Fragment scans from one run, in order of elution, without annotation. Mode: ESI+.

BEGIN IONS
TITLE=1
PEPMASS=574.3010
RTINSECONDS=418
557.276 100
395.184 57
572.241 56
455.209 51
554.224 42
555.232 37
558.279 35
574.303 31
333.154 30
338.100 28
353.169 27
571.244 26
161.057 25
336.091 22
END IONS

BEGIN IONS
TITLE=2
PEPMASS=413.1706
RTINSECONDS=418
164.071 100
413.167 92
182.080 52
248.138 40
136.075 27
145.068 19
181.077 18
187.078 13
176.154 12
161.097 11
133.068 10
309.063 10
385.189 10
388.892 10
END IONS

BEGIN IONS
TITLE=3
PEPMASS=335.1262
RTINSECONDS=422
335.125 100
189.056 58
231.100 36
190.057 15
131.048 15
314.110 7
242.119 4
185.037 4
204.126 4
312.353 4
175.033 3
229.914 3
233.113 3
333.207 3
END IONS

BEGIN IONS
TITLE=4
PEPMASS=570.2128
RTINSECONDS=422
570.213 100
338.100 37
310.107 29
313.143 16
259.095 9
339.106 8
257.078 8
288.089 5
313.280 4
268.167 4
280.060 4
286.070 4
554.206 3
260.106 3
END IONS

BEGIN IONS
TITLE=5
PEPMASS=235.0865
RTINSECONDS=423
203.065 100
175.033 75
184.040 56
235.083 27
203.207 19
194.064 19
168.064 14
166.032 13
212.062 13
184.960 13
201.870 13
185.092 11
97.990 11
161.035 11
END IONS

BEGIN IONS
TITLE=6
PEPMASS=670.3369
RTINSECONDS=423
313.143 100
257.080 44
314.147 22
358.201 10
258.084 6
355.153 6
359.209 5
215.070 5
215.039 3
315.151 3
357.155 3
END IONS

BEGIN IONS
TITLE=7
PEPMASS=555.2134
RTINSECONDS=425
555.217 100
272.054 64
274.070 50
324.125 34
244.063 28
552.191 25
338.100 22
310.107 21
553.212 20
213.054 18
286.071 16
298.066 15
552.245 14
273.069 12
END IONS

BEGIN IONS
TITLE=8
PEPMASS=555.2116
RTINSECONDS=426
555.215 100
338.102 51
552.206 43
272.053 37
213.055 35
274.071 34
553.219 24
310.107 22
324.125 18
266.152 15
214.058 15
282.076 13
286.067 13
324.099 13
END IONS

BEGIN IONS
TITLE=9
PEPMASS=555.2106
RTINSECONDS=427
555.209 100
272.054 66
274.069 30
213.055 29
324.124 29
338.107 29
552.200 25
244.061 19
553.156 13
270.077 13
538.196 13
553.206 12
537.196 12
214.057 11
END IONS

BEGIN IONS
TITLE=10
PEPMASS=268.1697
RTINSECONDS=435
196.113 100
181.087 90
180.081 29
268.172 20
197.083 17
75.921 16
197.112 15
182.094 11
210.025 10
240.175 8
165.068 8
224.149 8
97.063 7
212.104 7
END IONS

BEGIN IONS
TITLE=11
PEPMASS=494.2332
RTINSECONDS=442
494.233 100
213.053 30
266.150 28
476.230 24
224.148 21
184.072 19
422.174 16
423.174 12
233.121 12
249.136 12
232.107 12
271.085 11
420.155 11
460.175 11
END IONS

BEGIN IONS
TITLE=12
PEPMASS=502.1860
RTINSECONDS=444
502.188 100
286.072 92
258.078 66
381.280 14
259.093 13
287.076 10
242.279 8
288.088 7
210.125 6
243.048 6
313.248 5
131.048 5
274.054 5
147.119 5
END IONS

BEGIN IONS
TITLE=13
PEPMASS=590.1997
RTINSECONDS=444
590.202 100
324.125 78
294.073 33
325.127 23
282.081 20
233.076 17
310.103 17
323.114 15
338.102 14
451.321 14
183.809 12
381.280 12
287.080 11
327.291 10
END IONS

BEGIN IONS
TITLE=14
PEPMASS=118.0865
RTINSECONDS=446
118.088 100
85.114 12
END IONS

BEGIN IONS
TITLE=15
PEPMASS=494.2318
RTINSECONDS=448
248.145 100
494.228 85
476.226 54
250.161 37
218.095 37
196.113 31
478.234 30
492.220 25
238.159 20
267.096 20
477.229 20
266.154 16
229.085 15
233.121 15
END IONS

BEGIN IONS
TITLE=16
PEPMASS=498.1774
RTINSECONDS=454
498.175 100
380.115 17
452.137 13
250.158 9
479.252 8
324.080 6
496.258 6
496.141 5
308.096 5
478.244 5
235.132 5
234.129 4
478.183 4
258.101 4
END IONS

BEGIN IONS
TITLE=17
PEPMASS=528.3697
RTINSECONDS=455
528.369 100
311.237 7
526.265 5
508.249 5
196.110 5
242.111 4
451.320 4
161.135 4
205.157 4
233.090 4
377.262 3
83.050 3
243.119 3
304.108 3
END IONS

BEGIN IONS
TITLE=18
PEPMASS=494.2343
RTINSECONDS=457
494.231 100
476.228 54
420.158 27
477.224 19
394.144 14
235.134 13
478.237 11
172.114 11
224.139 9
266.153 9
182.099 9
404.133 9
263.072 8
234.132 8
END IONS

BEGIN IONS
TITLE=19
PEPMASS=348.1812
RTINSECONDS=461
169.123 100
85.065 68
180.066 23
86.022 10
319.106 10
170.126 9
318.672 8
238.946 7
123.080 7
313.218 7
246.105 6
323.068 6
86.070 6
218.083 6
END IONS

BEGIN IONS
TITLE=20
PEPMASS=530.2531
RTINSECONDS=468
189.055 100
485.195 100
283.133 36
486.201 34
203.071 29
190.059 23
530.254 12
131.050 11
255.101 10
377.104 10
269.118 9
363.089 9
487.203 9
229.087 7
END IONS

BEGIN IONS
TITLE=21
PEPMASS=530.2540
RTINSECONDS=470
189.056 100
485.195 81
203.070 40
528.166 28
190.058 21
131.049 20
283.131 17
486.199 16
255.105 13
530.253 11
286.078 10
269.116 10
487.199 9
287.076 9
END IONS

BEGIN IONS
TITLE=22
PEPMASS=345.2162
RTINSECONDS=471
233.093 100
120.966 58
289.143 43
339.040 43
109.098 36
223.125 36
243.961 30
261.084 30
231.139 28
334.658 28
251.097 26
287.033 25
296.019 25
289.092 25
END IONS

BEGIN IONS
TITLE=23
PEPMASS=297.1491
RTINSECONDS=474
241.084 100
279.233 27
195.085 21
267.001 17
277.047 13
187.044 13
229.090 12
223.074 12
213.059 11
199.084 11
281.054 10
85.058 9
198.066 8
185.096 8
END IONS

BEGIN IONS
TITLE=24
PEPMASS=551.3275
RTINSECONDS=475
268.170 100
269.173 26
533.315 23
250.159 18
182.096 14
198.128 14
551.331 14
194.096 10
212.103 8
251.164 8
445.261 7
534.321 7
266.164 6
200.109 5
END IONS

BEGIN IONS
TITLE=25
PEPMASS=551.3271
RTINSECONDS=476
268.171 100
250.159 18
551.320 17
200.110 16
269.169 14
533.310 13
212.108 12
182.096 10
198.130 9
270.179 9
463.275 8
352.229 8
235.132 7
389.194 7
END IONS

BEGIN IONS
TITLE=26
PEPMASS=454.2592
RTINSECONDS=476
454.261 100
121.028 47
233.079 23
292.119 16
452.181 11
164.071 7
180.066 6
234.080 6
113.059 5
293.113 5
162.054 4
229.078 4
313.140 4
122.033 4
END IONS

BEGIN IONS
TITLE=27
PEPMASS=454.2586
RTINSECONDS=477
454.259 100
121.028 50
292.119 15
429.117 10
180.066 10
233.079 8
122.029 8
133.104 4
164.071 3
113.060 3
288.106 3
163.154 3
293.126 3
402.132 3
END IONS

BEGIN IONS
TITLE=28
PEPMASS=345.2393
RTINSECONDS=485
345.237 100
125.056 74
343.233 60
81.031 54
231.100 53
243.172 49
244.176 25
163.146 23
175.038 23
327.155 21
143.065 19
268.127 18
299.168 18
261.182 16
END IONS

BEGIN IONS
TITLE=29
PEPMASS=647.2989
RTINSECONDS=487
349.141 100
321.145 31
350.143 20
345.237 8
322.149 7
346.241 6
243.174 3
351.145 3
END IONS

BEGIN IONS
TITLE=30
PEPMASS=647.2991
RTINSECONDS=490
349.142 100
321.147 46
350.142 15
322.146 9
345.240 7
243.180 7
346.241 6
390.178 4
351.169 3
351.147 3
202.108 3
347.251 2
125.056 2
244.176 2
END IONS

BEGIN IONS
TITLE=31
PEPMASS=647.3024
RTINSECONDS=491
349.143 100
321.144 54
350.142 25
644.496 24
349.107 17
645.503 13
229.084 13
284.141 10
125.056 9
133.084 9
357.946 9
460.265 9
628.222 8
266.155 8
END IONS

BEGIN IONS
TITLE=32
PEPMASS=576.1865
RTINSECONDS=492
576.189 100
313.145 16
488.131 10
203.069 8
489.145 7
321.149 6
345.245 6
257.085 6
215.035 6
349.141 6
267.059 5
488.164 5
573.235 5
322.107 5
END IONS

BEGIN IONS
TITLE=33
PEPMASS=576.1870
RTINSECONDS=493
576.185 100
313.143 47
257.090 31
349.138 22
504.161 20
345.236 19
346.246 17
265.077 16
267.063 16
203.074 15
245.079 13
459.122 12
574.434 12
203.181 11
END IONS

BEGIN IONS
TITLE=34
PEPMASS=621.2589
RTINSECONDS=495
338.105 100
621.263 62
310.110 37
340.116 34
196.116 16
339.107 15
587.263 13
420.142 13
266.159 9
421.156 8
321.155 8
390.091 8
284.158 7
603.247 7
END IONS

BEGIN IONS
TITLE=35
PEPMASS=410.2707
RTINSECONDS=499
410.271 100
180.066 100
121.028 33
164.071 19
181.071 10
248.128 10
342.208 7
165.075 4
351.142 3
203.170 3
107.048 3
148.918 3
86.021 3
349.138 3
END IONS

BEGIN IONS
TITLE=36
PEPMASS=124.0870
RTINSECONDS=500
124.088 100
123.092 13
END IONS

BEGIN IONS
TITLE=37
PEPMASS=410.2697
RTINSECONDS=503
410.268 100
180.066 56
121.026 17
164.072 17
213.058 10
180.108 10
137.085 7
179.079 7
248.125 6
266.149 6
132.985 5
334.191 5
138.087 5
160.030 5
END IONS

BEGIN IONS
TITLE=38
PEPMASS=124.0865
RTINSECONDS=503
124.087 100
113.963 9
END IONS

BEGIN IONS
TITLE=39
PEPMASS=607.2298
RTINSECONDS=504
607.229 100
365.137 60
366.138 20
324.123 12
605.427 12
297.111 11
349.139 11
167.076 9
258.074 9
505.149 8
563.166 8
345.051 8
241.163 7
151.115 7
END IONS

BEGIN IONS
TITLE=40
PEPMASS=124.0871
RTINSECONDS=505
124.086 100
84.960 22
END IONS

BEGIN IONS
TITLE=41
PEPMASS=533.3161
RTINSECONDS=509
250.160 100
533.317 63
445.267 47
235.134 32
251.166 30
374.218 26
234.124 18
389.198 18
446.281 18
284.167 17
252.133 16
361.163 16
403.212 14
268.174 13
END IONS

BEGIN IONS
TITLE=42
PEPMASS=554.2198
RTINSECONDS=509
554.217 100
338.103 45
310.108 34
286.069 17
339.107 7
258.075 7
311.110 7
250.155 5
324.079 4
280.063 4
268.057 4
267.051 3
535.218 3
537.215 3
END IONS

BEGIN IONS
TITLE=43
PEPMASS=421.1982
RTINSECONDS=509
403.186 100
421.204 65
335.122 16
404.198 16
396.158 15
271.020 13
101.075 12
351.255 11
207.032 11
151.051 10
171.111 10
258.948 10
212.204 9
243.033 9
END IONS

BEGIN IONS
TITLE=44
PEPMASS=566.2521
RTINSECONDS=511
254.118 100
313.147 31
255.119 31
105.033 25
314.146 9
257.080 8
258.084 6
106.033 6
215.033 6
278.876 6
338.113 6
255.084 5
543.026 5
428.222 4
END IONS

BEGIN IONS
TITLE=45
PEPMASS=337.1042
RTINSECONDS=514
337.106 100
335.161 26
203.180 11
159.116 7
179.033 7
269.104 6
315.103 6
286.965 6
297.136 5
82.944 5
178.062 5
228.079 5
323.701 5
331.223 5
END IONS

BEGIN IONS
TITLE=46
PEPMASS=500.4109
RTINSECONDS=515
500.409 100
259.092 34
243.100 21
260.096 13
189.056 12
343.294 11
255.210 11
189.167 10
295.216 9
226.082 9
268.158 8
401.220 8
196.148 8
252.120 8
END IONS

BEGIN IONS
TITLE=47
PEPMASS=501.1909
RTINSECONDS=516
501.189 100
259.099 69
243.104 50
499.376 29
489.697 18
189.053 17
187.048 17
205.053 16
485.217 16
247.120 15
499.337 15
295.104 14
121.069 13
172.955 13
END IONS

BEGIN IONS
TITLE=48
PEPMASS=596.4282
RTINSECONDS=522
596.432 100
313.147 25
493.333 20
537.390 18
284.165 17
435.326 16
337.099 15
196.110 13
529.128 12
523.274 12
203.035 11
229.085 11
285.172 11
494.364 10
END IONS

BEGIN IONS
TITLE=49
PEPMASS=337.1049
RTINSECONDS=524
337.106 100
335.252 21
293.685 14
316.168 11
335.161 11
256.066 10
306.169 9
319.187 8
155.106 7
294.222 7
147.116 6
294.176 6
274.005 6
324.106 6
END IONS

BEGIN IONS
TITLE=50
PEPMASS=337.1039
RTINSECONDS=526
337.103 100
130.844 14
287.075 14
307.283 12
250.939 12
306.191 11
335.171 11
174.107 11
315.683 11
325.174 10
131.084 9
155.058 9
223.116 9
213.144 9
END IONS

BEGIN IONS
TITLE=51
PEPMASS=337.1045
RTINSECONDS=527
337.105 100
314.977 7
335.259 7
324.126 6
159.117 6
250.146 6
255.128 6
295.104 6
245.120 5
117.070 5
209.066 5
233.073 5
161.141 5
177.007 5
END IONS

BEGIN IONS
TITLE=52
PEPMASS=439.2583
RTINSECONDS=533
409.188 100
409.685 38
239.149 26
403.178 14
333.146 12
400.175 12
418.701 12
400.691 10
402.670 9
337.196 9
183.045 9
375.165 9
267.056 8
410.203 8
END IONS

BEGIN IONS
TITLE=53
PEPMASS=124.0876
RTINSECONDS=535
124.087 100
124.037 11
124.064 10
123.089 9
123.964 4
124.141 3
END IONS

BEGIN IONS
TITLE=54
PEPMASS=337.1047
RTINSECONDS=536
337.105 100
129.013 10
335.097 9
277.980 9
291.930 9
304.675 9
149.062 8
273.018 8
266.964 8
319.044 7
331.882 6
333.087 6
173.063 6
220.107 6
END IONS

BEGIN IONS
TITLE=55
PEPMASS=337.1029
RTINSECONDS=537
337.104 100
198.990 7
303.201 7
182.095 7
226.230 7
267.044 6
289.078 6
311.067 6
283.073 6
335.068 6
131.046 6
255.099 5
151.004 5
197.036 5
END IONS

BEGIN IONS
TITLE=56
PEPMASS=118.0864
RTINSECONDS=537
118.087 100
94.939 12
END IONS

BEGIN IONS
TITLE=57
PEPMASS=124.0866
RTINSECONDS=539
124.085 100
109.032 4
END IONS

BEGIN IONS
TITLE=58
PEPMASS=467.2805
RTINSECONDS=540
229.087 100
449.265 36
339.290 21
247.096 20
230.092 15
211.073 15
250.160 12
167.088 11
257.128 11
201.051 9
201.092 8
183.044 8
271.113 7
340.293 7
END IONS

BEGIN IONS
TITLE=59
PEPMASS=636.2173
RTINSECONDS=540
324.085 100
335.123 89
636.224 65
336.129 29
325.086 16
337.134 10
502.849 9
338.110 7
284.155 7
337.100 7
535.191 7
175.038 7
486.154 6
352.143 6
END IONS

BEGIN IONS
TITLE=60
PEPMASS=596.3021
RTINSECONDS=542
313.142 100
286.074 55
196.111 36
245.080 36
314.145 29
258.080 27
578.283 25
452.187 24
266.155 20
195.102 20
180.080 18
440.183 17
508.254 17
181.086 14
END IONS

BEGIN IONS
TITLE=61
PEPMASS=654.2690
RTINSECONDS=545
654.270 100
338.103 51
310.108 33
570.213 8
339.099 8
534.197 5
552.198 5
280.061 5
571.217 5
311.107 4
553.216 4
296.091 4
364.074 4
256.055 3
END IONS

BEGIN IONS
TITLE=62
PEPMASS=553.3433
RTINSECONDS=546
252.174 100
196.112 23
253.177 16
235.131 8
250.160 8
338.100 7
181.091 6
551.328 6
268.173 6
182.101 6
266.154 5
310.095 3
287.072 3
236.143 3
END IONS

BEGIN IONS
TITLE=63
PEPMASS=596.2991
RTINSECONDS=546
313.143 100
578.281 40
337.109 30
259.099 29
323.136 26
288.088 25
245.077 22
315.152 21
596.306 19
190.122 18
257.079 18
496.257 16
266.157 16
440.193 16
END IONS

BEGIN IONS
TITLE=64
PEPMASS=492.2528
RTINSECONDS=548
250.158 100
251.162 21
234.128 21
235.135 18
220.112 10
196.112 5
236.141 3
221.112 3
252.179 3
181.083 2
219.105 2
END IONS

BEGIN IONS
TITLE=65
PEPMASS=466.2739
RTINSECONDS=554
250.157 100
466.271 84
229.085 34
251.167 24
449.270 22
235.131 18
206.095 15
220.112 15
253.176 12
194.085 12
442.147 12
203.107 11
234.129 11
259.089 9
END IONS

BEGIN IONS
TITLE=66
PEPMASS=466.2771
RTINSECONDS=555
250.159 100
466.276 73
229.087 43
449.266 42
251.159 23
235.127 23
450.285 22
227.086 17
241.214 17
339.283 17
393.219 17
225.043 17
223.061 16
337.157 16
END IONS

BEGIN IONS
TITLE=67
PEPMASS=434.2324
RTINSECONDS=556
434.230 100
366.168 37
186.053 32
132.046 21
242.118 17
146.059 8
254.118 7
197.956 7
429.351 7
236.137 6
243.052 6
425.693 6
219.969 5
424.867 5
END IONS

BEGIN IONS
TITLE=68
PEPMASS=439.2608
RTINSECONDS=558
341.123 100
350.120 48
332.119 31
313.142 29
375.158 25
335.122 17
312.139 16
334.118 16
341.357 11
403.191 11
218.057 11
342.125 10
329.104 10
236.100 10
END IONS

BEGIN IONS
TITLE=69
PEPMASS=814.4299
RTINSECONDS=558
434.231 100
435.234 15
366.163 13
242.119 12
313.147 9
403.185 9
622.335 7
335.125 7
297.113 6
334.124 5
251.139 5
381.208 5
186.059 5
146.061 4
END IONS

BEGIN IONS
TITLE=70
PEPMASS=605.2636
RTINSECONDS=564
338.103 100
605.263 94
587.254 50
310.108 37
339.109 18
340.116 16
588.257 16
311.111 15
310.071 12
234.133 7
280.065 6
324.087 6
249.150 5
254.047 5
END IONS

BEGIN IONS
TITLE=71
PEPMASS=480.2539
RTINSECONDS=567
252.173 100
101.071 76
250.156 54
196.112 51
253.176 28
424.202 28
478.238 21
180.081 19
213.057 19
340.013 19
467.651 19
196.089 18
220.113 18
313.136 16
END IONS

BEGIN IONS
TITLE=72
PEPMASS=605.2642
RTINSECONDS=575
605.266 100
338.103 76
310.112 31
280.062 11
339.107 11
587.248 11
340.122 11
250.163 9
311.114 7
234.127 7
574.199 6
292.097 6
312.135 5
589.269 5
END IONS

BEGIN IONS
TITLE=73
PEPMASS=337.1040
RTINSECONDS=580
337.104 100
127.039 17
133.976 10
84.963 9
189.171 8
200.858 8
151.065 7
129.106 7
225.150 6
108.088 6
297.038 6
264.175 6
99.985 5
212.869 5
END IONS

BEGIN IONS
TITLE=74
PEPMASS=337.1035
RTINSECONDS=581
337.105 100
335.279 23
131.084 14
226.152 11
147.113 11
96.090 10
296.048 10
335.213 10
301.926 8
284.154 8
321.995 8
111.082 8
115.040 8
283.141 8
END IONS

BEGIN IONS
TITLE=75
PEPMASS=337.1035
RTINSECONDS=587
337.105 100
180.081 11
335.243 11
97.067 10
244.221 10
85.063 9
248.145 9
318.238 9
313.087 8
115.967 8
119.086 8
250.978 8
128.985 8
289.247 8
END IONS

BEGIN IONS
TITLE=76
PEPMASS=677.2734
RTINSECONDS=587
403.189 100
677.275 99
404.190 29
234.090 10
396.254 8
532.180 8
402.191 7
215.123 7
405.132 7
417.100 7
289.173 6
336.076 6
140.066 6
146.075 6
END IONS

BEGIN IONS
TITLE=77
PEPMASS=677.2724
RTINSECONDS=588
403.189 100
677.266 60
404.189 35
349.143 23
80.948 16
166.012 15
526.969 14
675.271 14
129.069 13
624.630 13
651.011 13
340.325 13
434.198 11
467.353 11
END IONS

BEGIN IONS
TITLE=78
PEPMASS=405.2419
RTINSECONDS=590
403.187 100
189.056 58
255.101 40
405.241 36
269.121 26
203.069 13
131.048 12
215.072 12
270.119 10
95.086 10
283.133 10
243.102 9
229.087 9
281.120 8
END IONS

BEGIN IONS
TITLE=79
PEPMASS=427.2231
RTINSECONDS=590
381.209 100
427.222 69
382.209 25
383.208 14
289.185 11
233.167 11
280.060 10
298.954 7
161.136 7
191.054 7
371.221 7
408.354 7
183.110 7
229.046 7
END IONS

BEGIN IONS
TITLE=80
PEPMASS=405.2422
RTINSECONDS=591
403.190 100
189.054 78
255.100 67
405.243 48
269.117 36
163.149 21
229.086 19
243.098 19
281.117 17
203.069 14
187.038 13
190.055 12
201.058 11
257.111 10
END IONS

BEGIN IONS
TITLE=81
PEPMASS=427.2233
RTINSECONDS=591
427.226 100
381.207 92
382.208 15
340.121 14
325.142 11
159.042 9
264.177 9
408.672 8
310.101 8
165.071 8
382.102 7
237.152 7
235.127 7
284.052 6
END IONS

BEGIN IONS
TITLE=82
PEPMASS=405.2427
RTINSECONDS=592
403.185 100
255.100 62
189.056 57
405.242 54
256.103 34
269.118 28
283.130 28
203.071 17
190.061 14
243.100 14
295.132 13
163.148 13
281.124 13
81.069 13
END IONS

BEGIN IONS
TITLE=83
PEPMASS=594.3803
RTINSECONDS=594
594.378 100
354.217 5
580.388 3
523.845 3
586.404 3
415.741 3
228.108 3
467.293 3
410.754 3
575.397 2
411.257 2
580.880 2
359.708 2
372.235 2
END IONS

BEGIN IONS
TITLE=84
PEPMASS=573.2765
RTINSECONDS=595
250.160 100
86.097 51
227.175 18
199.182 15
251.162 15
324.124 14
518.869 14
211.143 14
519.363 10
324.228 9
234.127 9
183.149 8
235.133 8
233.165 7
END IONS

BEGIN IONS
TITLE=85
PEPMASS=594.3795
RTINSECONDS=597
594.378 100
580.881 3
411.254 2
410.753 2
354.208 2
523.844 2
580.386 2
467.791 2
359.206 2
415.745 2
586.887 2
298.205 2
467.289 2
101.071 1
END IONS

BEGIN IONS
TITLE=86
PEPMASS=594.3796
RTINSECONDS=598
594.380 100
393.767 5
580.379 4
523.841 3
354.211 3
245.087 3
86.096 3
306.689 3
411.258 2
515.327 2
422.222 2
571.411 2
345.734 2
406.767 2
END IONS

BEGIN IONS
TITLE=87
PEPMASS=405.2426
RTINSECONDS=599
189.055 100
255.101 94
269.116 71
405.244 37
203.070 35
163.148 34
243.102 28
190.058 19
256.103 17
281.118 17
295.132 16
229.087 16
131.049 16
323.160 15
END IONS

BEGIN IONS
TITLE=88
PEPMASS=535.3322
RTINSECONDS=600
252.175 100
253.179 16
196.112 13
535.333 7
181.089 7
447.280 4
250.159 3
180.079 2
END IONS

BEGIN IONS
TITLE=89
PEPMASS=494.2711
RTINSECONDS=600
252.173 100
196.111 32
253.176 28
181.091 24
180.215 9
251.164 8
184.114 7
126.103 7
252.210 7
313.125 7
199.092 6
235.143 6
194.099 6
203.187 6
END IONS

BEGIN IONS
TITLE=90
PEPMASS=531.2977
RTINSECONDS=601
252.173 100
250.158 69
531.301 60
196.115 45
443.249 43
387.189 25
444.250 21
475.235 21
181.087 16
245.117 12
234.128 12
253.176 11
401.200 10
443.204 10
END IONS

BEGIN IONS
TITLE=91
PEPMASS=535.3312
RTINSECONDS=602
252.174 100
250.158 50
196.113 26
253.179 24
533.316 19
251.161 13
181.090 9
235.134 9
445.262 9
220.112 6
168.081 6
517.314 6
444.252 5
236.138 5
END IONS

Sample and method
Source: Citrus sinensis
MS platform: maXis 4G
Preparation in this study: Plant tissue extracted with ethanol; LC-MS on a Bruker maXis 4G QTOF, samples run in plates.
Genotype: rootstock: Swingle
Health: Survivor
Hlb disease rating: 1
Material: Roots
Strain: Hamlin
Project: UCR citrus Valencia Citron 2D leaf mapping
